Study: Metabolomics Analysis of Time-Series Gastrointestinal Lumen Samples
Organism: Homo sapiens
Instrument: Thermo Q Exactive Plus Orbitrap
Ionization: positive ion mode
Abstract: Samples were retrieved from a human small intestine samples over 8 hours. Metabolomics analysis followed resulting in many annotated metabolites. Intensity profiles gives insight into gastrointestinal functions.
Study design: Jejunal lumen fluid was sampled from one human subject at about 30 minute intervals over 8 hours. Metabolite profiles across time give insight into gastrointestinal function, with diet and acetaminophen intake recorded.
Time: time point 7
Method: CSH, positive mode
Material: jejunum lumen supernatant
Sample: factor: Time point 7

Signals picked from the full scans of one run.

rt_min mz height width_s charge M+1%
1.02 141.0010 3.6e6 7 - -
1.02 130.1596 1.5e6 15 - -
1.04 568.3422 1.5e6 4 1 36
1.05 494.3260 8.9e6 5 1 26
1.06 422.3757 1.3e6 5 1 26
1.06 286.2752 1.5e7 4 1 18
1.06 268.2647 7.7e6 4 1 19
1.06 308.2572 5.0e6 4 1 17
1.08 696.4194 1.9e6 4 1 40
1.08 701.3748 1.0e6 4 1 37
1.09 544.3421 2.7e6 4 1 33
1.09 537.3056 8.4e5 3 1 27
1.09 532.3502 7.9e5 4 1 29
1.09 520.3419 5.8e6 4 1 27
1.14 358.2027 8.3e5 3 1 22
1.15 482.3261 2.7e6 4 1 27
1.19 520.3419 5.3e7 3 1 30
1.19 542.3239 5.2e6 3 1 27
1.19 318.3016 1.4e6 3 1 15
1.19 466.2947 7.8e5 3 1 23
1.21 478.2947 5.0e6 3 1 23
1.23 149.0239 6.6e5 4 1 5
1.26 247.2278 2.2e6 3 1 17
1.26 292.2858 1.3e6 3 1 17
1.26 264.2544 1.1e6 3 1 16
1.26 269.2099 7.2e5 3 1 14
1.28 546.3577 2.1e6 3 1 29
1.28 130.1596 1.6e6 16 - -
1.29 508.3418 7.7e5 3 1 28
1.30 466.2947 7.0e6 4 1 24
1.32 496.3417 2.9e6 4 1 25
1.33 214.1020 7.7e5 33 1 12
1.34 141.0010 3.8e6 20 1 7
1.35 424.3437 7.6e5 4 1 27
1.36 130.1596 1.7e6 7 - -
1.43 520.3281 1.1e6 5 - -
1.43 698.4351 8.6e5 4 1 42
1.44 991.6769 8.9e6 3 1 54
1.44 124.3336 1.6e6 3 - -
1.44 1014.1609 1.3e6 3 1 35
1.44 1508.9916 7.6e5 3 1 76
1.44 515.3138 7.3e5 3 2 84
1.45 496.3415 5.7e8 3 1 27
1.45 124.0858 4.1e6 3 - -
1.45 124.3365 1.0e6 3 - -
1.45 518.3235 2.9e7 5 1 25
1.45 522.3572 1.3e7 3 1 30
1.45 1013.6589 1.0e7 4 1 60
1.45 124.0829 6.3e6 3 - -
1.45 765.9910 1.8e6 3 2 83
1.45 496.5522 1.5e6 3 1 27
1.45 586.3118 1.0e6 6 1 47
1.46 534.2977 1.2e6 5 1 27
1.47 454.2945 4.4e6 4 1 24
1.49 141.0009 3.8e6 10 1 7
1.57 375.3230 6.7e5 3 1 18
1.59 332.3324 6.5e5 3 1 22
1.60 522.3574 5.5e7 4 1 28
1.60 544.3394 4.9e6 3 1 29
1.62 546.4021 5.1e6 3 1 30
1.62 590.4285 1.9e6 3 1 33
1.62 400.3451 7.2e5 3 1 31
1.63 502.3756 1.1e7 3 1 28
1.63 326.2702 3.3e6 4 1 23
1.63 354.3016 3.0e6 4 1 24
1.64 414.3229 3.5e7 4 1 26
1.64 370.2965 3.4e7 3 1 23
1.64 458.3493 2.3e7 3 1 29
1.64 398.3279 1.3e7 3 1 24
1.64 442.3542 7.5e6 4 1 28
1.64 397.2962 3.7e6 4 1 26
1.64 480.3103 3.0e6 3 1 23
1.64 486.3807 2.9e6 4 1 31
1.64 331.2256 2.4e6 3 1 20
1.64 375.2519 2.4e6 4 1 24
1.64 227.1286 1.4e6 3 1 14
1.64 484.4016 9.7e5 4 1 33
1.64 440.3750 8.7e5 4 1 26
1.64 530.4074 6.9e5 3 1 34
1.65 130.1595 1.9e6 16 - -
1.65 419.2782 1.4e6 4 1 26
1.65 353.2699 9.5e5 4 1 25
1.67 135.1021 6.6e5 11 - -
1.68 141.0010 3.7e6 2 - -
1.69 375.3231 7.0e5 3 1 23
1.73 130.1596 2.0e6 6 - -
1.80 426.3594 1.5e6 4 1 26
1.81 510.3575 4.3e7 4 1 28
1.81 532.3395 3.7e6 3 1 25
1.88 428.3387 9.2e5 5 1 28
1.88 384.3123 9.1e5 5 1 23
1.89 141.0010 3.7e6 12 1 8
1.92 141.0010 3.8e6 3 - -
1.97 141.0010 3.9e6 9 - -
2.11 377.2677 2.2e6 3 1 23
2.11 135.1021 6.6e5 8 - -
2.17 141.0010 3.9e6 7 - -
2.22 130.1597 1.9e6 3 - -
2.22 614.3429 6.6e5 4 1 34
2.23 524.3731 5.8e7 4 1 29
2.23 546.3551 6.0e6 3 1 29
2.26 141.0009 3.6e6 3 - -
2.28 482.3260 3.0e6 4 1 28
2.31 141.0010 3.9e6 6 - -
2.39 214.0810 8.1e5 19 - -
2.45 141.0010 3.8e6 5 - -
2.53 141.0010 3.7e6 3 - -
2.67 430.3908 8.0e5 3 1 29
2.67 674.4655 9.8e5 3 1 38
2.68 679.4208 1.2e6 3 1 41
2.69 353.2676 1.1e6 3 1 22
2.73 379.2833 1.2e6 4 1 22
2.80 419.2785 8.8e5 3 1 23
2.86 379.2833 8.5e5 3 1 20
2.92 431.3859 1.3e7 3 1 28
2.92 228.1968 5.4e6 3 1 13
2.92 408.3100 5.1e6 3 1 23
2.92 226.1811 2.4e6 3 1 13
2.92 473.4332 2.1e6 3 1 28
2.92 250.1788 1.5e6 3 1 16
2.92 487.4488 1.4e6 3 1 31
2.92 270.2439 1.4e6 3 1 19
2.92 430.3657 1.3e6 3 1 30
3.00 135.1021 6.7e5 3 - -
3.01 518.3708 3.6e6 2 1 28
3.01 523.3262 2.6e6 2 1 30
3.01 226.9523 7.2e5 28 - -
3.02 546.4024 2.8e6 2 1 39
3.02 588.4494 7.4e5 2 1 29
3.04 250.1788 1.5e6 2 1 16
3.04 430.3657 1.2e6 2 - -
3.05 431.3859 1.8e7 2 1 25
3.05 228.1968 6.9e6 2 1 14
3.05 408.3100 6.5e6 2 1 23
3.05 473.4331 3.0e6 2 1 26
3.05 244.1917 2.8e6 2 1 17
3.05 487.4488 2.1e6 2 1 35
3.05 226.1810 1.8e6 2 1 13
3.05 270.2438 1.2e6 2 1 19
3.05 459.4174 7.8e5 2 1 23
3.06 711.5772 3.4e6 3 1 47
3.06 719.5635 3.1e6 2 1 41
3.07 367.2832 3.2e7 3 1 22
3.07 345.3012 1.2e7 2 1 21
3.07 362.3277 7.6e6 2 1 23
3.07 714.6082 4.0e6 2 1 43
3.07 327.2905 3.7e6 2 1 23
3.07 741.5454 2.2e6 3 1 42
3.07 742.6396 1.4e6 3 1 46
3.07 718.5668 7.8e5 2 - -
3.07 713.6124 7.8e5 2 - -
3.08 552.4046 1.2e6 3 1 37
3.08 435.2708 1.2e6 4 1 26
3.11 214.1025 1.0e6 155 1 10
3.15 226.9523 9.1e5 7 - -
3.18 141.0010 4.6e6 38 - -
3.18 284.2960 2.0e6 2 1 18
3.19 519.3730 7.9e5 2 - -
3.20 381.3013 1.2e7 3 1 25
3.20 474.3150 1.5e6 2 1 26
3.21 130.1597 3.9e6 3 - -
3.21 489.2817 3.4e6 4 1 26
3.22 416.3387 1.7e8 2 1 25
3.22 421.2937 1.3e8 3 1 25
3.22 339.2907 2.1e7 2 1 24
3.22 444.3699 8.6e6 3 1 25
3.22 819.5992 6.6e6 2 1 50
3.22 399.3119 6.0e6 2 1 26
3.22 437.2679 3.8e6 3 1 27
3.22 500.4327 1.3e6 4 1 40
3.22 479.2529 1.1e6 4 1 40
3.22 845.5964 8.1e5 3 1 56
3.22 1225.8904 8.1e5 2 1 71
3.22 840.6407 6.5e5 2 - -
3.22 486.4170 9.5e5 4 1 39
3.26 141.0009 4.5e6 5 - -
3.30 149.0239 3.4e6 16 1 9
3.30 402.3956 1.8e6 2 1 22
3.30 379.3197 8.8e5 2 1 24
3.33 381.2990 1.3e6 2 1 23
3.34 135.1021 6.8e5 12 - -
3.49 141.0009 4.7e6 11 - -
3.49 214.1000 1.0e6 62 - -
3.50 413.2677 3.3e7 3 1 26
3.50 429.2417 2.6e6 4 1 26
3.50 450.3593 1.1e6 3 1 32
3.51 391.2857 1.3e8 3 1 26
3.51 436.3436 7.4e7 3 1 29
3.51 149.0239 2.8e7 3 1 8
3.51 478.3909 2.5e7 3 1 33
3.51 492.4065 1.8e7 3 1 34
3.51 803.5466 1.5e7 3 1 53
3.51 464.3752 4.9e6 3 1 28
3.51 435.3234 3.4e6 3 - -
3.51 279.1602 2.7e6 3 1 18
3.51 422.3280 1.5e6 3 1 30
3.51 798.5917 9.6e5 2 1 56
3.51 167.0344 8.7e5 2 - -
3.52 141.0010 5.1e6 10 - -
3.52 610.4337 1.3e6 3 1 33
3.54 371.3171 2.0e6 3 1 31
3.54 416.3750 1.7e6 2 1 21
3.56 360.3274 2.2e6 2 1 27
3.57 636.4629 3.4e6 3 1 38
3.59 214.1469 6.6e5 11 1 12
3.66 368.4265 1.6e6 3 1 31
3.68 141.0010 4.8e6 3 1 7
3.68 214.0347 6.6e5 7 1 8
3.69 597.4151 1.8e6 3 1 34
3.74 141.0010 4.5e6 3 - -
3.75 149.0239 3.6e6 9 - -
3.75 504.3622 1.5e6 3 1 32
3.75 383.4010 1.4e6 3 1 30
3.75 546.4093 1.3e6 3 1 37
3.75 476.3307 1.2e6 3 1 35
3.75 560.4250 1.2e6 3 1 35
3.75 459.3040 8.3e5 2 1 33
3.76 338.3431 1.4e7 3 1 24
3.76 360.3250 5.4e6 2 1 25
3.76 675.6790 1.1e6 2 1 51
3.76 393.2915 7.3e5 18 - -
3.76 697.6608 6.7e5 2 1 52
3.82 429.2418 8.8e5 15 1 26
3.87 585.4150 1.0e6 3 1 39
3.88 740.5256 1.4e6 4 1 45
3.93 597.4151 8.7e5 3 1 37
3.94 441.2992 8.8e5 11 1 29
3.94 419.3172 8.8e5 12 1 32
3.95 149.0239 1.5e6 3 - -
4.01 149.0239 1.3e6 2 - -
4.03 939.5997 1.7e6 3 1 65
4.03 955.5739 1.2e6 3 1 66
4.03 934.6443 1.0e6 4 1 63
4.03 135.1021 7.1e5 9 - -
4.06 729.5805 7.5e5 2 1 60
4.07 599.4305 4.2e6 4 1 37
4.07 667.4185 9.2e5 5 1 40
4.07 716.5256 9.0e5 8 1 50
4.08 397.3843 3.1e6 3 1 34
4.08 594.4752 2.3e6 4 1 41
4.08 388.3587 2.1e6 3 1 28
4.08 1175.8730 1.9e6 4 1 80
4.09 214.1001 1.1e6 53 - -
4.15 141.0010 4.9e6 35 - -
4.22 742.5413 9.1e5 4 1 46
4.22 710.5207 8.5e5 4 1 40
4.22 688.5389 6.8e5 4 1 46
4.27 226.9523 1.3e6 60 - -
4.31 214.0338 6.6e5 31 1 12
4.34 479.3725 3.1e7 3 1 30
4.34 474.4171 1.5e7 2 1 29
4.34 935.7561 8.6e6 3 1 60
4.34 502.4484 7.3e6 3 1 33
4.34 257.2121 4.8e6 2 1 17
4.34 439.3797 4.0e6 2 1 28
4.34 149.0239 1.7e6 20 - -
4.34 547.3602 1.7e6 3 1 31
4.34 495.3465 1.7e6 4 1 30
4.34 544.4957 1.3e6 3 1 40
4.34 457.3903 1.1e6 2 1 23
4.34 558.5114 2.2e6 3 1 34
4.37 149.0239 1.4e6 3 - -
4.37 732.5650 1.1e6 4 1 43
4.37 754.5468 7.2e5 4 1 53
4.41 431.3535 1.7e6 3 1 35
4.41 149.0239 1.3e6 2 - -
4.42 141.0009 4.9e6 18 - -
4.47 469.3307 8.4e5 5 1 28
4.47 447.3485 8.2e5 12 1 32
4.51 214.1470 6.7e5 9 - -
4.54 135.1021 7.1e5 23 - -
4.55 736.5362 2.5e6 7 1 47
4.55 714.5540 1.9e6 5 1 45
4.56 149.0239 1.2e6 2 - -
4.56 214.0326 7.0e5 4 - -
4.59 149.0239 1.4e6 3 - -
4.59 553.3921 8.7e5 4 1 35
4.60 531.4100 7.9e5 4 1 35
4.73 149.0239 1.3e6 4 - -
4.74 214.0323 6.7e5 13 - -
4.77 788.6312 7.7e5 3 1 41
4.77 512.5057 6.7e5 11 1 37
4.80 738.5520 1.4e6 4 1 45
4.80 756.5570 1.2e6 4 1 42
4.80 716.5702 1.2e6 4 1 41
4.83 703.5777 2.6e6 5 1 42
4.84 149.0239 1.4e6 5 - -
4.89 376.3969 1.3e6 4 1 29
4.90 806.5733 2.5e6 4 1 49
4.90 149.0239 2.0e6 4 - -
4.90 141.0010 4.9e6 20 1 7
4.93 369.3530 1.9e7 2 1 30
4.93 706.5409 7.5e6 3 1 41
4.93 716.5700 5.9e6 3 1 42
4.93 738.5520 3.5e6 3 1 44
4.93 395.3688 2.4e6 2 1 33
4.93 698.5593 1.8e6 3 1 40
4.93 760.5965 9.1e5 4 1 49
4.93 782.5744 8.6e5 4 1 51
4.96 214.0858 1.6e6 5 - -
4.96 732.5568 3.3e6 4 1 46
4.98 552.5009 6.9e5 3 1 37
4.99 574.4831 9.7e5 3 1 34
5.00 139.1235 6.7e5 37 - -
5.00 141.0010 4.8e6 4 - -
5.04 782.5729 1.4e6 4 1 54
5.05 141.0010 5.0e6 9 - -
5.05 149.0239 1.3e6 4 - -
5.05 414.2712 1.3e6 8 1 13
5.05 705.5935 7.4e5 4 1 41
5.06 214.1475 6.8e5 57 1 12
5.14 717.5935 1.0e8 4 1 45
5.14 739.5752 2.3e7 5 - -
5.14 758.5725 1.7e7 4 1 46
5.14 807.5634 2.3e6 6 - -
5.14 1456.1610 2.0e6 4 1 101
5.14 780.5543 1.9e6 4 1 47
5.14 1097.8698 1.1e6 3 2 97
5.14 179.3949 1.0e6 4 - -
5.14 179.4000 6.6e5 4 - -
5.15 740.0767 1.9e6 4 1 15
5.16 740.5786 1.0e7 5 1 25
5.16 149.0239 1.2e6 6 - -
5.16 808.5658 1.1e6 5 1 23
5.16 536.1675 3.5e6 4 1 50
5.19 149.0239 1.5e6 7 - -
5.28 214.1012 1.0e6 53 - -
5.30 784.5887 2.8e6 4 1 56
5.33 413.2678 4.6e6 16 - -
5.33 139.1235 6.6e5 3 - -
5.36 414.2712 1.3e6 16 - -
5.43 717.5937 2.2e6 4 1 49
5.43 149.0240 2.0e6 4 - -
5.43 784.5889 1.1e6 4 1 52
5.43 598.5432 7.0e5 3 1 31
5.43 772.5884 6.9e5 4 - -
5.46 397.3845 7.1e6 4 1 36
5.46 731.6093 3.2e6 2 1 43
5.46 149.0239 2.4e6 12 1 8
5.46 226.9523 1.5e6 18 - -
5.51 795.5158 1.7e6 6 1 41
5.51 540.5373 1.5e6 7 1 38
5.53 796.6097 2.5e6 3 1 49
5.53 852.6731 7.9e5 3 1 59
5.54 579.5370 2.8e7 4 1 41
5.54 768.5782 2.6e7 4 1 46
5.54 734.5724 1.1e7 3 1 45
5.54 751.5515 7.0e6 4 1 43
5.54 773.5334 4.8e6 5 1 38
5.54 493.4101 1.2e6 34 1 22
5.54 1502.0950 9.9e5 3 1 88
5.54 838.6571 7.8e5 3 1 52
5.55 520.4746 7.9e5 4 1 35
5.55 296.2597 7.1e5 32 1 27
5.58 492.4423 1.9e6 4 - -
5.58 1194.8240 1.9e6 3 1 80
5.58 1222.8524 9.2e5 4 1 81
5.58 760.5883 3.1e7 6 1 48
5.58 141.0010 5.0e6 27 - -
5.60 782.5702 3.4e6 5 1 45
5.62 850.5586 8.7e5 4 1 43
5.65 149.0239 1.4e6 12 - -
5.67 214.0348 7.3e5 11 - -
5.71 560.5037 2.6e6 4 1 42
5.71 786.6042 2.0e6 10 - -
5.71 538.5216 1.8e6 4 1 40
5.71 520.5109 7.6e5 4 1 29
5.77 787.6076 8.7e5 9 - -
5.80 610.1869 1.8e6 4 1 55
5.83 413.2678 5.3e6 25 1 27
5.83 429.2418 6.8e5 23 1 28
5.84 149.0239 1.4e6 3 - -
5.84 131.1634 7.2e5 3 - -
5.88 762.5619 8.3e5 4 1 58
5.88 692.4833 7.3e5 4 1 51
5.88 720.5148 7.0e5 4 1 49
5.88 587.3404 2.1e6 5 1 47
5.88 226.9523 1.5e6 25 - -
5.88 149.0239 1.4e6 5 - -
5.88 776.5775 8.3e5 4 1 48
5.90 214.1462 6.5e5 5 - -
5.94 537.3971 2.0e6 5 1 36
5.94 532.4416 9.0e5 5 1 29
5.94 560.4733 8.5e5 5 1 37
5.95 537.5377 6.7e5 4 1 35
5.99 216.0953 7.8e5 273 - -
6.01 701.4125 9.6e5 2 1 57
6.04 708.5142 6.2e7 6 1 49
6.04 1347.8866 4.8e6 6 1 86
6.04 1373.9725 8.9e5 5 1 21
6.05 750.5612 1.0e8 5 1 52
6.05 141.0009 5.3e6 28 - -
6.05 707.4938 4.1e6 7 - -
6.05 327.0792 1.9e6 4 - -
6.05 694.4979 1.7e6 6 1 51
6.05 721.5097 1.6e6 6 - -
6.05 214.1025 1.1e6 47 - -
6.05 187.6368 1.0e6 5 2 11
6.05 753.4247 9.4e5 5 1 40
6.05 251.0478 9.1e5 4 - -
